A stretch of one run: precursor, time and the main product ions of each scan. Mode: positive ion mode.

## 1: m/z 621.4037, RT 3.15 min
125.0036=2.4
165.0868=2.4
247.2051=4.3
256.2964=2.4
325.3558=2.4
342.3625=6.0
343.3805=5.3
345.1344=3.1
413.2448=3.4
549.8240=6.2
604.3765=2.7
612.8881=60.5
613.4110=4.1
621.4013=100.0

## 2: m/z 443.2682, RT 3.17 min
191.0209=1.7
309.2099=85.8
323.2260=16.6
327.2271=2.0
365.2387=1.8
383.2441=15.9
425.3550=1.7
443.2657=100.0

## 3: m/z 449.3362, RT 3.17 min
59.0630=18.0
104.9930=6.9
137.0122=2.4
315.2231=8.5
367.2804=100.0
389.2630=23.7
449.3361=47.4

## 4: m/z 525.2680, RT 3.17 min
180.9740=2.4
213.0064=4.1
256.2988=3.4
367.2876=2.7
391.2141=19.0
405.2198=8.5
405.2422=4.8
465.2460=100.0
525.2673=42.5

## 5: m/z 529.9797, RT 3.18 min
58.0659=1.8
140.1416=9.9
417.3018=1.0
473.9131=20.2
473.9352=2.1
529.9796=100.0

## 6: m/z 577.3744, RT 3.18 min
150.0277=5.0
279.1562=9.1
281.1683=10.3
282.1770=6.9
291.2358=17.5
298.3003=18.9
299.3036=7.1
475.3865=8.9
519.3450=21.8
519.3762=9.3
541.2221=6.4
568.8474=17.9
568.8644=100.0
577.3757=95.4

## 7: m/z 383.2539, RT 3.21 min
81.0689=2.2
163.1478=1.7
239.1810=2.3
301.1413=34.7
301.2374=1.5
309.2144=6.1
322.9996=1.2
323.2260=46.5
341.2384=3.2
341.2990=1.6
355.3787=2.0
366.2306=1.2
366.3555=2.9
383.2561=100.0

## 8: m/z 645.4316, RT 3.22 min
301.1406=100.0
367.2802=15.5
645.4411=22.7

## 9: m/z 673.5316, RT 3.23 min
329.2412=100.0
367.2805=21.0
389.2644=5.1
613.5035=2.4
638.4681=2.1
673.5318=87.0

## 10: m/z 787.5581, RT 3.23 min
309.2079=18.2
383.2469=8.2
401.2596=5.2
443.2677=71.1
503.1623=2.3
635.4880=4.2
635.5211=1.6
653.5013=10.8
667.4993=6.1
695.5015=2.4
727.4365=2.1
727.5364=39.0
784.9991=5.5
787.5549=100.0

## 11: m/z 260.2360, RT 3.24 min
98.9765=49.1
131.0742=2.2
132.0779=2.4
133.0897=2.3
140.0021=17.3
146.0954=1.9
147.1048=3.9
158.9965=19.6
159.0326=8.3
160.1137=3.3
200.0209=5.7
200.0641=5.4
219.0502=4.5
260.2368=100.0

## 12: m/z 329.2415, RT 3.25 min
98.9836=12.3
135.0798=4.2
174.9945=11.9
176.9868=6.7
250.9938=5.3
253.0007=11.2
255.1124=6.5
270.2918=3.6
311.3233=2.6
312.2180=6.5
312.2280=5.9
312.2933=7.5
312.3153=2.5
329.2428=100.0

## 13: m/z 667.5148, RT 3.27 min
282.3146=11.4
301.1550=2.0
309.2103=15.0
323.2234=9.4
383.2578=1.7
389.3381=1.6
563.2485=3.9
607.1657=2.0
607.2148=1.6
607.3731=3.2
607.4756=5.3
607.5175=2.7
631.6125=4.6
667.5132=100.0

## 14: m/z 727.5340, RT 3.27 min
309.2096=7.0
323.2199=2.1
342.3719=3.3
383.2468=9.2
443.2639=20.3
607.4877=9.0
667.2827=3.2
667.5186=100.0
667.5690=4.6
668.5331=2.3

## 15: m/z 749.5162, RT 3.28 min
191.1409=5.5
212.9997=3.2
367.2813=8.8
391.2113=2.8
437.2533=3.8
465.2578=23.5
615.4419=6.0
615.4711=5.2
629.4703=6.0
629.5050=3.8
689.4935=49.5
698.4292=10.6
732.4564=5.7
749.5226=100.0

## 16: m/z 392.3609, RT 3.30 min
57.0723=2.6
71.0868=4.0
113.1339=2.3
121.0286=2.1
149.0228=100.0
150.0257=55.6
167.0329=15.3
168.0378=7.7
262.1507=2.4
279.1576=5.3
280.1622=9.7
322.3083=3.2
351.3080=2.2

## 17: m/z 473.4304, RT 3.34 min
59.0624=34.7
88.1128=82.6
282.3155=13.5
301.1197=14.5
301.1552=10.5
353.2225=5.7
413.2634=100.0
414.2344=10.2
414.2633=22.1
414.2766=12.9
415.2791=18.4
420.2215=6.2
438.3572=10.5
455.3363=8.6

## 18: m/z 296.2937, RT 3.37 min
121.0299=2.4
149.0231=100.0
205.0850=15.0
279.1565=16.6
296.2940=25.7

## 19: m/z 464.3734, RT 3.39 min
74.0978=27.1
88.1104=3.2
125.0078=1.5
162.1322=2.2
171.1360=5.1
180.9751=2.6
223.0665=1.3
270.3100=6.4
306.2630=3.4
322.2420=4.7
343.0329=3.2
423.3295=8.5
429.0898=1.8
464.3802=100.0

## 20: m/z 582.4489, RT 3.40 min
89.0602=2.5
270.3152=100.0
285.2690=4.7
285.2835=3.2
301.1373=2.0
302.1427=2.0
313.3256=3.3
397.3621=3.9
477.3409=3.4
565.2581=2.2
565.3285=2.8
565.4692=10.8
582.4547=46.3

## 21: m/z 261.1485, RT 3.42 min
98.9753=100.0
99.9810=31.5
141.0029=18.2
149.0850=8.3
158.9975=56.4
159.0342=19.9
159.9974=28.6
160.0459=27.5
178.0932=13.1
201.0604=12.7
220.0446=7.6
220.0612=10.1
226.1785=23.1
243.1631=8.0

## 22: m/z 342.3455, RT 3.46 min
59.0632=11.7
284.2925=12.2
301.1395=100.0
324.3260=6.6
324.3676=2.6
325.2768=2.3
325.3100=2.9

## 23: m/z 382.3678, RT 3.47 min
59.0646=10.6
98.9800=6.6
102.1294=6.2
322.2282=8.2
322.2513=24.9
324.3245=16.4
324.3392=8.3
333.2732=11.2
354.3693=78.3
364.3521=5.8
365.2472=5.8
365.3067=11.3
365.3430=9.7
382.3636=100.0

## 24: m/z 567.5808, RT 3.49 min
270.3126=24.9
284.2924=100.0
284.3365=3.2
297.3634=2.5
298.3116=96.7
312.3210=2.5
507.2173=2.1
567.5779=40.2

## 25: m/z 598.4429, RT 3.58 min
298.3100=8.1
299.3122=17.3
300.3168=17.6
301.1406=100.0
301.3196=5.0
320.2918=5.3
598.4442=34.1

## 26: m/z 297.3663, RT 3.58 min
57.0729=2.1
69.0715=2.6
83.0876=3.3
84.0816=2.3
121.0299=5.0
122.0295=2.3
149.0234=100.0
150.0262=89.2
205.0840=6.9
206.0886=25.0
256.2675=2.6
279.1593=2.0
279.2320=2.2
280.1636=26.3

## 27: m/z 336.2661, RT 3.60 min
109.1068=1.1
123.0858=2.4
216.9510=1.6
301.1564=3.7
319.1790=1.9
319.2868=5.8
319.3089=2.9
336.2659=100.0

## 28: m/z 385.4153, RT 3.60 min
88.1129=100.0
298.3111=18.7
367.3298=2.1
385.4148=58.7

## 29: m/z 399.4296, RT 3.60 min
60.0858=2.2
102.1277=51.7
175.0117=3.8
298.3081=100.0
381.3257=4.0
399.4295=23.9

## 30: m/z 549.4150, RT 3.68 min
89.0614=3.3
133.0844=4.1
177.1106=2.6
204.9785=2.2
221.1348=2.2
270.2791=3.1
270.3143=11.7
271.2854=3.0
271.3176=12.4
317.1026=7.3
489.2508=24.9
532.3964=2.4
540.9021=27.1
549.4131=100.0

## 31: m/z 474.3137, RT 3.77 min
289.1007=4.4
345.1596=14.4
401.2219=67.5
457.2837=100.0
474.3095=13.3

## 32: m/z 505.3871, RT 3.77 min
59.0623=1.7
71.0887=1.9
73.0315=3.9
89.0618=5.1
115.0807=3.0
133.0829=9.2
175.0957=2.3
177.1129=7.6
221.1309=1.7
309.1869=2.0
341.3377=7.3
496.8771=42.5
503.3145=2.5
505.3916=100.0

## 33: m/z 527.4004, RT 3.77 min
71.0611=2.8
89.0639=7.4
133.0870=6.5
177.1082=6.0
221.1330=11.6
467.0985=7.3
510.3794=11.4
518.8837=16.6
518.9051=2.5
527.4041=100.0

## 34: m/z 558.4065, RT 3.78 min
102.1276=22.3
113.0652=1.4
411.3176=4.0
457.2886=5.7
558.4012=100.0

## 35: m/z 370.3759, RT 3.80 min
59.0627=100.0
88.1096=9.9
155.0746=6.6
221.2276=10.4
254.2869=35.0
312.3161=21.7
314.3084=48.9
325.3240=31.7
335.3252=12.9
352.3552=63.3
352.3894=81.9
352.4122=34.6
353.3312=28.0
353.3430=59.4

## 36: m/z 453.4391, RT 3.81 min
59.0636=32.0
88.1158=1.7
352.1424=13.6
393.1091=10.7
453.4358=100.0

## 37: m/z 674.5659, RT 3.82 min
277.2144=2.1
283.3227=4.6
284.2933=72.9
284.3293=100.0
639.4905=2.5
657.5032=5.1

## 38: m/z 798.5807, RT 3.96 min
149.0236=17.3
167.0344=6.6
261.1507=3.5
279.1615=7.3
391.2848=100.0
408.3036=5.1
798.5795=17.2

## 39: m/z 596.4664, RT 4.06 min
284.3294=100.0
285.3334=11.4
596.4711=23.3

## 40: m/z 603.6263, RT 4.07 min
284.3301=100.0
285.3198=2.5
285.3476=2.1
603.6281=41.8

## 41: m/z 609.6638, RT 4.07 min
284.3303=100.0
285.3314=2.8
326.3425=36.3
609.6624=35.8

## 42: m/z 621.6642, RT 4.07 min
284.3297=100.0
338.3411=18.6
621.6577=16.1

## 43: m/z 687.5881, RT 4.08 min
149.0207=6.5
150.0254=2.5
205.0835=2.0
279.1563=8.7
280.1682=3.6
284.3302=100.0
285.3322=3.3
391.2850=12.0
392.2850=17.1
687.5892=65.1

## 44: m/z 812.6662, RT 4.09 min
284.3300=55.8
422.3633=2.2
529.3353=2.0
812.6640=100.0

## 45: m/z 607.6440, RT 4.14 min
284.3307=100.0
285.3340=2.8
324.3260=10.1
607.6500=27.4

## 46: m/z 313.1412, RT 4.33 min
91.0556=77.9
121.0387=5.8
149.0225=100.0
205.0850=31.4
226.9868=2.7
239.0765=8.2
271.3197=3.9
296.1987=8.1
313.1436=46.7

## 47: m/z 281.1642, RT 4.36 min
121.0308=4.6
123.0338=2.6
149.0235=48.1
150.0263=71.4
151.0281=100.0
205.0843=4.1
206.0934=7.1
207.0925=16.9
281.1643=27.9

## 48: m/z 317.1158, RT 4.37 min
55.0586=0.6
59.0642=1.2
60.0505=1.8
128.9497=4.3
196.9288=4.3
197.1041=1.1
210.9906=2.2
256.9648=10.7
258.2427=6.1
282.2426=17.9
300.2741=17.2
317.1128=100.0

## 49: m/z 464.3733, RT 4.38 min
74.0973=72.7
417.3194=5.2
431.0956=1.8
447.1167=5.4
447.4070=23.5
464.3680=100.0

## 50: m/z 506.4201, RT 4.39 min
88.1136=96.1
116.1432=29.7
321.1186=26.4
321.1363=13.2
377.1823=100.0
433.2375=38.3
433.2648=23.0
489.2846=8.1
489.3014=57.0
489.3232=44.7

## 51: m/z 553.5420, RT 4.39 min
59.0616=7.8
97.1004=3.4
284.3221=11.2
386.3477=6.8
460.4496=3.7
477.4745=11.3
477.4953=12.2
478.4676=3.8
493.2263=7.6
495.4841=100.0
495.5120=15.8
536.4380=15.9
536.4716=38.5
553.5445=19.9

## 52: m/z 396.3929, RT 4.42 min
59.0632=38.7
254.2799=1.8
270.3223=2.1
271.3189=1.9
286.3362=2.9
295.1921=4.4
326.3409=8.2
336.3672=4.7
338.3412=19.8
354.3427=2.4
378.3657=3.9
379.3156=3.8
379.3579=5.9
396.3924=100.0

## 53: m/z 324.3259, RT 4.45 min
85.1039=0.5
86.0993=1.0
113.0636=0.8
123.0858=0.8
149.0220=6.8
205.0804=2.5
241.1495=0.6
279.1583=6.0
282.3137=0.6
324.3266=100.0

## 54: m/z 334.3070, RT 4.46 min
128.9483=3.5
256.9536=3.3
299.1725=16.7
299.2075=3.5
317.1920=5.4
334.3085=100.0

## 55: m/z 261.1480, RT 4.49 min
98.9753=100.0
99.9770=99.0
141.0069=8.7
160.0003=41.7
261.1444=23.7

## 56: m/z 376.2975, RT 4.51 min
123.1189=2.2
267.2559=2.4
276.2005=3.3
341.2080=3.7
341.2986=11.9
341.3286=2.8
359.3021=12.3
376.2933=100.0

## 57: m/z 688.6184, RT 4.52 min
149.0212=2.2
270.3133=12.7
298.3448=100.0
350.3360=2.8
351.3395=2.7
391.2889=3.5
392.2892=3.1
393.2919=2.3
688.6213=69.3

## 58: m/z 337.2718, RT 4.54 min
59.0627=100.0
236.1395=2.6
240.2294=4.0
279.0895=7.2

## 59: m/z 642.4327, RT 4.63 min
105.0713=7.4
129.0511=2.0
170.1277=5.1
239.2347=27.4
367.2747=6.6
385.2942=63.4
453.3509=3.9
487.3275=18.1
487.3465=27.5
505.3491=90.6
580.2483=4.4
625.4018=86.4
625.4942=2.3
642.4311=100.0

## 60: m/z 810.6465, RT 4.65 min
338.3430=6.3
338.3764=33.2
353.2532=2.3
361.1917=14.9
372.2599=2.1
417.2566=31.2
473.3175=100.0
793.5425=4.0
810.6465=83.1

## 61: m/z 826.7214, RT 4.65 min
149.0247=2.0
354.3692=12.8
354.4074=100.0
391.2788=3.3
419.3154=6.1
473.3132=2.1
826.7136=86.3

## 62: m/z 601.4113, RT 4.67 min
87.0548=25.3
129.1014=100.0
584.5088=11.5

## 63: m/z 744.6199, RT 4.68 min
270.3184=100.0
271.3176=98.9
272.3174=29.8
326.2839=2.3
326.3359=19.7
354.3734=8.8
354.4023=50.5
643.2798=8.6
643.3113=2.2
727.5615=6.9

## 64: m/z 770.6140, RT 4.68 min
297.3282=2.3
298.3102=100.0
298.3464=19.7
361.1894=14.4
380.4401=2.6
417.2533=12.1
419.2792=2.7
473.3069=13.5
473.3311=16.4
474.3310=7.6
475.3258=8.0
491.3400=2.2
492.3409=3.0
768.1915=2.8

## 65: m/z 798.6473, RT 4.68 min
149.0251=16.1
167.0290=6.9
184.0790=2.8
261.1460=9.0
279.1578=12.9
326.2841=6.0
326.3372=62.0
326.3751=16.0
391.2836=97.1
417.2549=5.9
417.2715=2.5
473.3201=23.4
780.5494=11.3
798.6503=100.0

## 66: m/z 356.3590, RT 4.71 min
59.0636=16.3
97.1028=1.3
114.0927=4.3
142.1248=2.0
254.2812=3.3
280.2990=10.7
296.3331=4.2
298.3076=22.9
304.3134=2.4
322.3146=4.5
338.3415=24.5
338.3696=4.5
339.3458=31.2
356.3544=100.0

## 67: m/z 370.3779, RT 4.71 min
59.0636=38.5
201.9623=2.1
282.3131=1.9
282.3241=1.3
298.3017=1.9
310.3105=2.6
312.3190=7.7
312.3354=7.9
335.3258=1.4
352.3528=4.1
352.3878=4.9
353.2475=3.2
353.3462=19.8
370.3770=100.0

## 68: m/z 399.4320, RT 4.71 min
88.1136=100.0
101.0599=9.4
102.1314=18.5
175.0091=7.1
199.0723=13.9
255.1992=7.1
298.3034=12.2
298.3196=15.4
299.1665=11.6
317.1111=10.4
339.3544=6.6
340.3483=6.6
382.3737=7.0
399.4315=55.4

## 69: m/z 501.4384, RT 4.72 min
59.0630=22.1
59.0722=4.0
111.0933=17.4
375.9601=4.1
441.3062=11.1
466.2778=4.5
501.4355=100.0

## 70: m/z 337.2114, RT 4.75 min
59.0632=100.0
59.0900=2.5
201.0460=3.1
279.0986=2.7
337.2101=68.3

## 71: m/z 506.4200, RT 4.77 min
88.1125=44.8
115.0917=3.7
157.1234=1.1
321.1241=10.2
377.1735=6.6
377.1909=14.8
433.2448=8.0
433.2616=3.7
489.3127=50.7
506.4189=100.0

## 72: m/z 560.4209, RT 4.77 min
88.1132=16.6
102.1273=0.6
191.1021=0.9
282.3111=1.7
338.3488=2.0
484.4062=0.6
502.4225=12.1
502.4651=0.6
560.4172=100.0

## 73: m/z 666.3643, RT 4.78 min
388.3528=1.3
525.4926=7.7
551.4887=1.6
621.3037=49.5
621.3270=15.0
666.3676=100.0

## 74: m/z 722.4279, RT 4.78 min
101.1093=1.6
102.1282=10.9
621.2732=1.6
621.3097=18.7
705.4663=1.3
722.4301=100.0

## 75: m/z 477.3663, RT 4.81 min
59.0620=20.1
219.0767=0.8
348.1866=6.7
404.2334=2.3
417.1569=2.1
417.2593=1.6
419.3609=0.5
459.3846=2.2
460.2714=2.2
460.3078=3.8
475.8229=2.2
475.8599=1.1
477.3670=100.0

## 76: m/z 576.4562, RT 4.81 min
88.1138=3.1
149.0249=5.1
205.0830=8.9
206.0867=2.8
279.0910=2.8
279.1583=9.9
298.3093=100.0
298.3456=50.4
576.4567=21.6

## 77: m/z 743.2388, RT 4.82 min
59.0604=2.0
270.3083=32.4
270.3201=7.1
271.3170=8.5
352.3969=4.8
353.4191=7.3
708.5125=6.9
743.2391=100.0

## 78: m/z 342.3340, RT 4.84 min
301.1393=100.0
324.3255=12.4
342.3384=19.5

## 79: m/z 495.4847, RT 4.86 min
59.0661=7.3
301.1429=5.0
411.9464=2.3
413.2667=100.0
436.3110=3.6
436.3390=2.4
477.2126=5.4
477.2441=3.5
477.4458=4.4
477.4843=5.2

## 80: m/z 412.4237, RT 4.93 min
59.0632=31.6
88.1133=13.3
100.1134=6.6
113.0721=5.8
121.1033=7.2
296.3243=38.2
300.3312=22.7
338.3737=87.6
354.3712=61.8
394.3595=13.0
394.3917=17.4
394.4337=30.4
395.3956=100.0
395.4239=8.7

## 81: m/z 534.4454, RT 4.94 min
123.0738=1.5
144.1233=0.8
219.1730=7.8
256.2634=8.6
256.2936=1.6
300.3289=1.2
397.0281=2.7
433.2846=2.8
439.1243=2.8
493.3691=3.0
517.3489=3.1
534.4502=100.0

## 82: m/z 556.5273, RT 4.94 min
59.0660=0.8
283.2598=23.4
300.3305=11.9
371.2235=6.0
480.4395=2.3
521.4470=3.2
539.2673=0.8
539.3968=1.2
539.4131=1.6
556.5300=100.0

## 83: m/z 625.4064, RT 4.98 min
105.0661=8.6
129.0628=2.4
139.1206=6.7
300.3278=79.9
325.9948=7.7
326.0159=5.1
326.3419=70.1
567.5287=3.4
581.3510=3.4
625.4116=100.0

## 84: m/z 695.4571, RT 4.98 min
71.0613=16.2
300.3198=16.9
300.3411=4.2
301.3237=19.7
396.3786=9.7
509.3260=11.0
579.5606=3.9
580.5324=100.0
580.5662=19.6
695.4664=93.8

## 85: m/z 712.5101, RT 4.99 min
88.1141=13.4
296.3436=1.8
298.3089=1.4
300.3278=15.0
301.3284=1.8
322.3435=2.4
322.3584=3.8
415.2869=1.6
712.5128=100.0

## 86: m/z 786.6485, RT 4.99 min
300.3243=26.6
319.1430=1.1
375.2075=8.9
431.2698=14.0
487.3310=39.8
786.6479=100.0

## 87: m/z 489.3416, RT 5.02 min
295.1994=3.6
300.3294=6.7
317.0945=8.9
320.1443=9.0
321.1533=11.4
327.2543=3.8
328.2499=7.0
376.2133=29.5
377.2093=44.4
377.2369=3.8
432.2707=10.7
433.2726=39.2
472.2835=3.6
489.3398=100.0

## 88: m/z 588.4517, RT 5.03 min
101.1120=2.0
102.1288=13.6
300.3285=10.1
302.3312=1.1
310.3087=7.1
310.3330=1.9
310.3479=4.5
375.2137=0.8
487.3336=3.5
487.3546=1.0
545.3430=1.0
553.4517=1.0
588.4542=100.0

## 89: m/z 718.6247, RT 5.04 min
184.0720=14.5
300.3251=100.0
603.5227=2.9
603.5445=3.2
700.5604=2.5
718.6285=66.0

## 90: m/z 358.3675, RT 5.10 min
229.0470=3.0
254.2844=28.1
256.2987=52.1
256.9659=4.4
265.0703=3.4
268.3016=4.4
272.2929=58.5
338.3699=5.2
339.3128=3.0
339.3752=3.2
340.3588=83.0
340.3848=100.0
341.0933=43.7
341.3619=19.5

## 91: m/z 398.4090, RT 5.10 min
59.0626=30.5
88.1103=2.0
254.2812=3.0
282.3076=3.1
338.3476=3.4
340.3506=13.1
342.3311=1.1
342.3394=6.9
366.3682=1.2
380.3751=3.6
380.3916=1.8
380.4095=2.4
381.3719=19.3
398.4108=100.0

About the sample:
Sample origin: Mus musculus
Study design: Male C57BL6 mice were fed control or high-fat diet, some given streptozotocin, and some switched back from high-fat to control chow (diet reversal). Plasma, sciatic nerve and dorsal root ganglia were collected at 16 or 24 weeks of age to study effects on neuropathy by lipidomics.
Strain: C57BL/6
Treatment: control diet
Time: 16 weeks of age
Material: dorsal root ganglia
Project: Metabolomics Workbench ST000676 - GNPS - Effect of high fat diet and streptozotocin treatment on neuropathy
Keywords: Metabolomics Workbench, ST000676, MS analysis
